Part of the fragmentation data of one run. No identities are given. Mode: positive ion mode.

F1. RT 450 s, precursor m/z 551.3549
80.9482	212
157.1303	174
184.0732	601
185.0774	148
212.1257	136
283.1606	167
296.2948	160
330.2195	138
414.2684	150
551.3555	999

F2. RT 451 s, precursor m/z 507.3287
111.0388	66
113.0123	63
156.0756	67
242.9880	63
271.1716	67
367.3107	134
369.8874	66
412.0383	71
415.1876	68
507.3276	999

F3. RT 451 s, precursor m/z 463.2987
83.0888	162
99.0835	120
129.0532	122
153.0532	131
186.0945	122
199.1039	139
285.7524	128
315.2154	124
337.2661	274
463.3014	999

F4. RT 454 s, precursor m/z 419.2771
139.0891	117
205.0178	132
262.9110	125
283.1674	127
285.1779	130
308.1474	113
319.1950	111
331.2137	127
417.2468	115
419.2763	999

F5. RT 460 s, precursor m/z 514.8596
89.0595	692
117.0903	960
133.0858	999
186.1212	989
281.1581	913
327.1963	836
331.2133	749
389.2446	672
447.2919	855
483.2269	643

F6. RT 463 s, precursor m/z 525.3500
118.0955	142
133.0903	144
184.0718	181
185.0774	160
186.1223	138
194.0898	132
215.1497	142
447.2890	282
506.3549	185
525.3478	999

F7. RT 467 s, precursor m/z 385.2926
110.0649	18
137.1338	16
220.1917	15
246.0715	14
278.1291	19
324.1790	14
324.3243	205
325.3295	57
326.3300	16
385.2921	999

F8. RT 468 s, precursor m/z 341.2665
122.1083	89
137.1270	86
178.0788	88
205.1377	103
209.1142	98
225.1366	96
227.9850	91
240.2660	91
296.2884	126
341.2656	999

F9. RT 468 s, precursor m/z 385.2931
89.0258	30
177.8004	34
297.0005	29
323.2531	30
323.6785	36
324.3281	377
325.3294	119
339.1807	29
374.8783	33
385.2927	999

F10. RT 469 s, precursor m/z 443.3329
153.0927	118
165.0889	373
176.1027	107
181.1183	304
194.1184	230
281.1977	104
298.0601	137
331.2179	105
331.2757	100
443.3359	999

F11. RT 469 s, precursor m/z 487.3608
147.1165	98
163.0002	84
221.0334	94
264.1345	99
274.1084	146
312.1874	84
376.2420	93
429.3167	83
431.2258	84
487.3606	999

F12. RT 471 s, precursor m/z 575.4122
133.0833	115
181.0833	110
191.0555	111
224.1293	106
250.0728	108
321.2009	108
402.2037	125
513.3030	120
573.3451	195
575.4127	999

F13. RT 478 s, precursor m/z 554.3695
186.1228	244
236.1670	168
290.2076	151
422.2574	136
425.2540	215
447.2966	139
492.3037	177
529.3577	204
552.3148	213
554.3680	999

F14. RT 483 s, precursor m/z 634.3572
159.1174	149
190.0840	141
242.1520	219
260.1711	230
366.2412	145
400.2032	149
515.3110	194
574.3333	249
575.3278	145
634.3521	999

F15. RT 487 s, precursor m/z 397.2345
95.0881	756
119.0895	681
166.9984	579
167.0757	579
285.1056	878
296.2911	654
325.0566	663
334.2126	625
383.9539	794
397.2358	999

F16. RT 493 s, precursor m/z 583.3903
81.0323	172
117.0934	178
186.0711	176
186.1283	165
257.2273	181
313.1964	181
422.8288	198
447.2871	174
581.3168	192
583.3892	999

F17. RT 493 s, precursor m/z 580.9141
166.1313	641
184.0700	999
203.1067	558
215.1415	549
324.1895	541
367.2729	583
370.9774	758
447.2912	841
505.3409	841
522.4267	649

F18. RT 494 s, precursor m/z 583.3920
118.0934	117
133.8252	126
175.1349	178
186.1185	110
279.2275	151
379.2027	114
389.2473	123
447.2990	154
581.3278	200
583.3919	999

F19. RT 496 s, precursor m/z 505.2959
98.9847	690
109.1038	732
119.0871	649
123.1142	690
149.0953	659
164.9270	999
172.1264	690
371.1237	669
419.2850	659
448.2802	618

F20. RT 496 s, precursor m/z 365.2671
93.0714	777
116.9735	908
143.0914	726
156.1733	848
173.0116	989
174.9878	959
175.0123	747
189.0060	908
254.2876	999
256.3032	959

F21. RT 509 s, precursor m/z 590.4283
87.0438	218
108.0849	999
117.0903	529
175.1346	517
266.1315	216
334.2118	678
367.2718	223
418.2700	482
512.3630	303
590.4301	582

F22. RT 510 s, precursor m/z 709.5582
184.0722	93
185.0767	13
353.2662	999
353.6652	13
354.2712	140
355.2715	33
363.2591	17
377.2979	25
379.2820	606
380.2849	143

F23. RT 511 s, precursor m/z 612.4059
117.0933	152
157.1028	178
175.1361	264
215.1426	174
444.2593	120
505.3308	228
552.3664	159
609.3615	127
609.4484	122
612.4048	999

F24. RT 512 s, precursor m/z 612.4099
107.0844	308
157.1001	491
186.1253	416
233.1775	359
305.2487	505
505.3346	310
563.3710	257
609.4871	235
610.3694	370
612.4064	999

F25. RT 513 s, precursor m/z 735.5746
86.0949	19
124.9983	19
184.0737	617
185.0762	36
376.7781	18
379.2823	999
380.2843	264
381.2860	43
732.5582	31
735.5697	33

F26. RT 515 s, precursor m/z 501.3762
100.0912	92
126.0293	85
145.1004	77
179.0685	79
195.0659	93
197.0810	70
223.0575	82
225.1512	68
239.0516	114
501.3770	999

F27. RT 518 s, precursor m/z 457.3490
119.0934	52
143.0911	57
169.0081	49
171.0845	48
195.0686	50
325.1889	49
341.1232	57
353.1933	52
391.9957	48
457.3491	999

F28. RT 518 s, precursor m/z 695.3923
225.0394	232
239.0637	152
335.1505	155
335.2527	160
337.1658	999
337.2758	141
338.1720	245
339.1619	490
379.2811	149
695.3920	523

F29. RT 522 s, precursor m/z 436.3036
179.0109	117
184.0594	107
252.1532	115
296.1804	170
324.0251	98
324.1761	625
325.1752	112
326.1900	101
330.1620	155
436.3044	999

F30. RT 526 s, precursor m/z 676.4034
260.1647	165
288.1580	128
305.1819	87
306.1694	220
307.1730	89
373.1827	87
561.3088	95
573.0159	90
616.3839	312
676.4039	999

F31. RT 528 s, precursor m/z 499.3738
158.0688	452
162.1287	470
190.1212	652
208.1330	917
234.1122	952
236.1277	928
254.1378	764
330.1641	576
346.2017	494
390.1879	999

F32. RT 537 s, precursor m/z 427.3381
98.9805	128
154.0235	124
167.0292	126
174.1243	126
193.1603	162
217.1872	117
256.1890	135
324.3275	133
353.1633	122
427.3408	999

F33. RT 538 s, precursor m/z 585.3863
232.1300	209
260.1274	185
302.2054	200
317.1813	211
325.2172	191
335.1917	452
421.2547	999
422.2454	189
528.3260	200
585.3854	345

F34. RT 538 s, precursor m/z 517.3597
166.0619	187
210.1238	208
223.0932	265
266.1350	193
275.1774	229
303.1641	532
405.2332	508
409.1736	236
515.3934	842
517.3627	999

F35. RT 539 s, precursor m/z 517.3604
107.0493	130
205.1215	115
275.1710	187
321.1704	118
344.1784	115
405.2344	570
490.3412	137
515.3883	707
515.4698	127
517.3596	999

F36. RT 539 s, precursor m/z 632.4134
460.2729	203
464.2608	73
520.2899	220
521.2817	69
522.2922	73
554.4016	65
572.3901	123
575.3560	82
630.4026	131
632.4113	999

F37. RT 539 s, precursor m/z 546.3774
225.0749	100
258.1435	91
276.1622	125
322.1254	166
378.2200	117
434.2501	313
435.2583	165
489.3117	98
543.3855	94
546.3757	999

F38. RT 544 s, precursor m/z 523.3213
93.0711	107
125.0202	103
147.1184	103
218.1333	110
264.1215	266
265.1717	158
279.1353	180
392.2628	159
521.3153	387
523.3233	999

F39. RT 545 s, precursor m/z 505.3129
117.0113	96
121.0997	125
143.1101	97
237.0105	108
237.1102	252
393.1910	103
409.9141	107
502.3090	193
503.2992	118
505.3148	999

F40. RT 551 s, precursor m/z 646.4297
119.0935	132
367.1887	240
515.3743	140
516.3914	137
534.3043	348
535.2521	129
535.2985	146
586.4036	187
588.3677	160
646.4293	999

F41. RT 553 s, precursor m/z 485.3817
87.0450	90
130.0601	72
146.8560	71
169.1608	73
210.0378	71
223.0682	78
238.1107	74
425.3549	85
482.3684	78
485.3817	999

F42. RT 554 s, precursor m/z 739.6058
184.0739	441
185.0785	79
186.0747	105
215.1447	87
381.2968	999
382.3024	257
383.3053	98
597.4884	69
736.4526	84
737.5873	74

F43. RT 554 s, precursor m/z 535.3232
167.0697	295
213.0716	480
236.1310	496
278.1443	444
363.1742	307
423.1984	500
425.2078	370
475.3034	472
479.2499	358
535.3237	999

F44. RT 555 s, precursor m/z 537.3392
211.0634	180
213.0736	298
214.0780	168
237.1083	211
254.1391	269
268.1563	190
296.1492	188
425.2143	373
535.3240	379
537.3396	999

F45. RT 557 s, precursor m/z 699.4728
184.0718	999
186.1243	228
215.1504	371
334.1662	223
337.2850	294
339.2894	329
389.2521	294
447.3108	242
448.3002	230
699.4737	992

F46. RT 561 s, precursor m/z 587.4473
71.8783	100
81.0717	87
219.1429	86
238.1065	122
243.9464	97
252.2686	96
442.3215	94
478.2420	186
550.0159	96
587.4503	999

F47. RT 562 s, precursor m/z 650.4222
136.0769	245
344.1692	253
396.2683	308
438.2889	270
568.4239	605
590.4016	538
591.4049	356
592.4174	219
647.4327	209
650.4235	999

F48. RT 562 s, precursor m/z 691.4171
118.0892	103
157.1031	86
184.0749	539
186.1203	83
221.1724	89
331.2006	92
389.2486	132
447.2877	89
687.4669	90
691.4196	999

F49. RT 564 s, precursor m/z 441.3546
121.1042	59
125.0249	61
155.1136	61
201.1004	60
240.1826	59
255.0102	65
287.3238	79
328.1910	60
392.0943	73
441.3538	999

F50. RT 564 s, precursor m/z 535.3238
164.9217	136
193.0544	173
211.0583	181
250.1367	198
283.2879	194
363.1839	159
418.2359	286
423.2052	165
475.2953	281
535.3172	999

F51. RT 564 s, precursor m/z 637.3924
211.0954	999
212.0966	151
269.1524	97
292.1523	200
463.2237	91
576.3857	93
577.3807	186
578.3777	160
635.3806	313
637.3942	872

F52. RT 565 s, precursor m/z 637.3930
211.0962	999
212.0992	188
251.0911	140
271.1161	278
334.1706	126
465.2444	136
538.3767	145
577.3792	189
635.3764	308
637.3976	497

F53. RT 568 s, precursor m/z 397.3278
95.0841	121
119.0891	156
161.1273	110
163.9989	123
181.0220	134
189.0933	128
203.8128	141
237.0811	138
295.1873	147
397.3299	999

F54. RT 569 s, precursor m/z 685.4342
152.0980	59
181.1262	61
184.0714	142
234.1367	55
287.1856	60
315.2860	59
344.1369	63
383.3152	54
509.3295	63
685.4344	999

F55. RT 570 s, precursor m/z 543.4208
167.0681	217
183.0645	271
185.0791	152
258.1347	115
259.1355	113
370.2578	306
371.2630	131
434.2544	110
482.3860	260
543.4225	999

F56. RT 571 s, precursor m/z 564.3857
240.1190	196
258.1339	224
370.2605	440
371.2601	159
392.2366	305
482.3808	476
483.3879	271
504.3631	607
506.3745	137
564.3858	999

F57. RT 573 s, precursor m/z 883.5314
109.9709	106
205.1202	91
318.9779	94
329.3495	106
387.3614	111
415.1670	171
552.3650	92
635.0704	92
661.2690	95
883.5308	999

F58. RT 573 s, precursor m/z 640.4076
203.1269	266
211.0966	229
229.1468	209
265.0717	259
267.0902	168
465.3264	139
535.4053	159
637.3939	896
638.3928	732
640.4091	999

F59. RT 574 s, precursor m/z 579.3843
170.0809	165
177.0876	145
319.2014	137
360.3493	145
465.2444	414
466.2514	271
467.2601	137
576.4601	155
577.3654	571
579.3840	999

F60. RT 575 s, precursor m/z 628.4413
87.0448	339
182.0817	385
216.1423	368
218.1481	333
223.0658	471
266.1360	422
308.1469	583
355.0691	999
356.0729	439
568.4135	643

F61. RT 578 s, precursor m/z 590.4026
102.0756	117
243.9833	86
249.1146	128
255.0606	87
310.3133	136
478.2710	381
587.4657	104
587.5536	145
588.4510	132
590.4030	999

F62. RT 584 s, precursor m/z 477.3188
153.0544	203
154.0531	51
219.2194	47
243.1960	90
253.0665	90
304.1720	60
365.1920	282
367.1944	71
439.1957	46
477.3198	999

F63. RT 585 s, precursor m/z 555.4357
190.1257	237
191.1247	208
216.0998	214
234.1121	559
236.1265	743
252.1244	273
254.1382	350
255.1459	263
334.1261	469
446.2523	999

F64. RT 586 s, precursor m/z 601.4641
87.0506	84
110.0754	68
138.0620	65
142.1655	66
165.1261	65
203.1353	76
287.1555	70
437.8182	62
502.3955	67
601.4651	999

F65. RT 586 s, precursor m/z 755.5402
117.0903	345
157.1022	302
175.1322	332
184.0739	999
186.1220	316
273.1819	327
390.3081	388
611.5331	531
695.4714	304
755.5361	661

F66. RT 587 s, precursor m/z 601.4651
83.0905	61
91.0553	61
179.1438	56
236.1264	81
248.8357	65
255.1403	88
257.1477	67
338.1121	58
599.4555	65
601.4670	999

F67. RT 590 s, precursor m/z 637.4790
251.1421	246
269.1532	320
311.1584	313
317.1859	445
335.1970	784
363.2648	687
381.2762	347
423.2864	662
477.3174	999
637.4781	434

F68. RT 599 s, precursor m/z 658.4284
374.1522	183
538.3889	253
547.3346	227
596.4459	176
598.4034	274
599.4283	242
600.4283	176
655.4632	247
656.4514	215
658.4308	999

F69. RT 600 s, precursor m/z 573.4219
177.0899	88
202.1215	107
247.1048	130
248.1281	135
359.2286	88
400.2429	94
461.2954	158
462.3028	151
512.3689	98
573.4222	999

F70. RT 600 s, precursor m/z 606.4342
217.1199	385
235.1314	276
258.1453	823
276.1590	949
322.1650	711
336.1790	485
364.1725	266
434.2891	401
435.2933	299
606.4330	999

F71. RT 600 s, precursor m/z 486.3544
109.0991	175
113.0586	181
191.1761	175
251.2336	220
360.3190	193
374.2254	724
374.2885	181
375.2334	489
377.1823	250
486.3549	999

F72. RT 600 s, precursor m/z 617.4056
212.1022	151
226.7584	276
235.1593	156
263.0525	154
313.1993	149
372.2454	174
501.3477	147
614.4020	267
615.4402	243
617.4047	999

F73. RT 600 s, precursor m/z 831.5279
184.0718	999
201.1084	189
277.1646	180
343.1671	191
407.2337	183
474.2703	205
649.5240	312
771.5060	520
772.5174	484
831.5283	554

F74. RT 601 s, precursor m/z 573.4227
177.0888	133
195.0678	67
247.1049	202
248.0897	151
331.2366	171
359.2307	153
377.2449	72
461.2994	249
462.3016	90
573.4213	999

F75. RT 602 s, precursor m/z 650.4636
217.1246	224
235.1317	420
263.1277	205
264.2666	464
281.1379	291
475.2627	248
587.3957	213
647.4150	999
648.4171	367
650.4592	777

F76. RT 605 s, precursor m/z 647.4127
235.1309	165
264.2676	388
265.2672	154
281.1382	165
475.2729	163
535.2854	296
538.3558	138
587.3948	149
645.4929	999
647.4119	472

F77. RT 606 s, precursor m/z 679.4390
239.0933	369
423.2783	203
465.3300	210
477.3144	357
495.2651	304
551.3277	208
577.4490	190
607.3927	286
677.4164	478
679.4385	999

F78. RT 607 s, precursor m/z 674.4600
156.1401	173
237.0750	375
239.0925	395
255.0896	241
312.2505	185
432.3651	214
562.3269	217
617.4078	197
672.4362	236
674.4613	999

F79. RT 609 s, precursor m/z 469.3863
162.9062	53
215.1047	87
259.9575	48
354.0534	40
417.3332	43
425.3495	48
444.4774	49
456.4378	43
467.5078	41
469.3857	999

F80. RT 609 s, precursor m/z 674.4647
237.0779	270
238.0862	131
239.0911	170
294.1412	149
320.1520	145
416.2010	133
565.3027	138
618.4091	138
672.4449	406
674.4612	999

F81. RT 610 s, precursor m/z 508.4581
89.0596	999
133.0910	433
149.0662	482
161.1426	531
211.0821	503
239.1515	587
393.2277	433
449.8032	482
491.4362	859
492.4294	608

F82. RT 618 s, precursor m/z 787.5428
87.0581	162
99.0796	165
184.0740	999
185.0755	175
312.1188	152
342.7780	144
409.7220	150
705.5450	158
727.5201	248
787.5373	772

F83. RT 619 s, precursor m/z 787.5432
184.0732	338
233.1693	150
323.1638	111
363.2391	100
561.3658	117
674.4678	99
675.4156	105
705.5356	125
728.5215	187
787.5445	999

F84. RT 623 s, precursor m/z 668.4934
251.0933	500
262.1417	231
280.1503	229
308.1471	999
309.1548	293
456.3642	197
610.4655	343
665.4914	471
666.4911	206
668.4935	995

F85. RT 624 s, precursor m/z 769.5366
184.0720	232
385.2836	283
389.2074	325
421.2526	316
430.2878	285
431.2963	271
625.5190	254
626.5245	288
727.4600	474
769.5362	999

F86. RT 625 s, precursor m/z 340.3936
84.0811	129
102.0899	158
111.1143	105
156.1800	115
173.0925	112
189.9828	129
190.0704	143
204.1138	151
338.3399	483
340.3920	999

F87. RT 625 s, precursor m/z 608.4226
158.9622	134
162.0573	148
239.0602	111
493.2832	137
545.3828	115
545.4126	109
605.4014	999
606.3367	116
606.4076	704
608.4209	587

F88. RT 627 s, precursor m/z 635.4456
87.0449	111
505.3217	117
507.3659	107
508.3156	119
521.3042	297
523.3207	379
524.3298	151
590.4471	106
633.4312	768
635.4465	999

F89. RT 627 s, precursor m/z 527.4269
105.0737	121
147.1161	118
205.1059	102
207.1035	107
258.1175	110
353.0325	99
524.8272	108
525.2835	138
525.3293	110
527.4280	999

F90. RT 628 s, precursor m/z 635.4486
107.0102	78
410.0231	81
410.1761	103
521.3068	215
522.3040	96
523.3265	118
524.3187	127
593.7900	82
633.4322	361
635.4467	999

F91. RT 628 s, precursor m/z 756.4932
184.0729	999
186.1228	161
200.1166	262
203.1776	159
319.2158	152
392.2863	176
675.4530	148
690.4731	197
754.5391	326
756.4921	578

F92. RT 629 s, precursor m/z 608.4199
87.0430	225
193.0486	198
225.0715	209
227.0930	285
239.0517	307
493.2802	225
495.2878	227
605.3985	289
606.4006	438
608.4265	999

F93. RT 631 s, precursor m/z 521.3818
171.1156	93
190.8997	103
242.2972	91
256.9053	85
377.3061	87
429.2210	87
460.3697	110
518.3348	126
519.3643	999
521.3782	242

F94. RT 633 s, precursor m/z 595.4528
192.1354	174
255.1498	194
262.1059	149
264.1222	163
310.3050	174
311.3149	147
313.1975	143
488.5283	145
593.4581	139
595.4556	999

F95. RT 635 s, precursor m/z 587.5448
158.9642	155
177.0266	76
189.0873	77
219.0776	86
270.8436	86
323.2912	85
454.2350	95
529.0117	92
566.3670	91
587.5494	999

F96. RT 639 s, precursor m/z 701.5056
87.0430	65
125.0069	80
150.8770	68
184.0736	75
284.8160	63
589.3806	111
698.4386	100
698.9532	178
699.5005	93
701.5061	999

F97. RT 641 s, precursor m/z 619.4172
183.0737	130
208.1494	134
308.1582	138
371.1732	134
507.2960	163
565.0071	140
616.4460	157
616.5775	181
617.4083	148
619.4233	999

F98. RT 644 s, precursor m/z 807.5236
184.0742	999
293.0974	168
345.1259	168
369.1804	181
396.1709	197
422.2284	174
704.4647	195
804.5414	247
805.5228	229
807.5229	473

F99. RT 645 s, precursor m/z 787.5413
87.0430	185
146.9859	129
184.0758	164
192.1807	136
507.6703	144
727.5177	134
728.5258	222
785.5073	220
786.0157	272
787.5434	999

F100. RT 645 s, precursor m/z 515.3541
95.0627	123
127.9332	117
140.0706	131
176.0628	171
252.8780	121
256.2653	239
288.9464	133
336.7972	152
513.4266	164
515.3516	999

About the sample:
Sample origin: Mus musculus
MS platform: maXis
Study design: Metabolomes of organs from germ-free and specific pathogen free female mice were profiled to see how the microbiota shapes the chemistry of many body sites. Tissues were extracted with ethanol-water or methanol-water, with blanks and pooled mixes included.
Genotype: specific pathogen free
Health: healthy
Method: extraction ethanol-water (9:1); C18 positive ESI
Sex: female
Extract: ethanol-water (9:1)
Project: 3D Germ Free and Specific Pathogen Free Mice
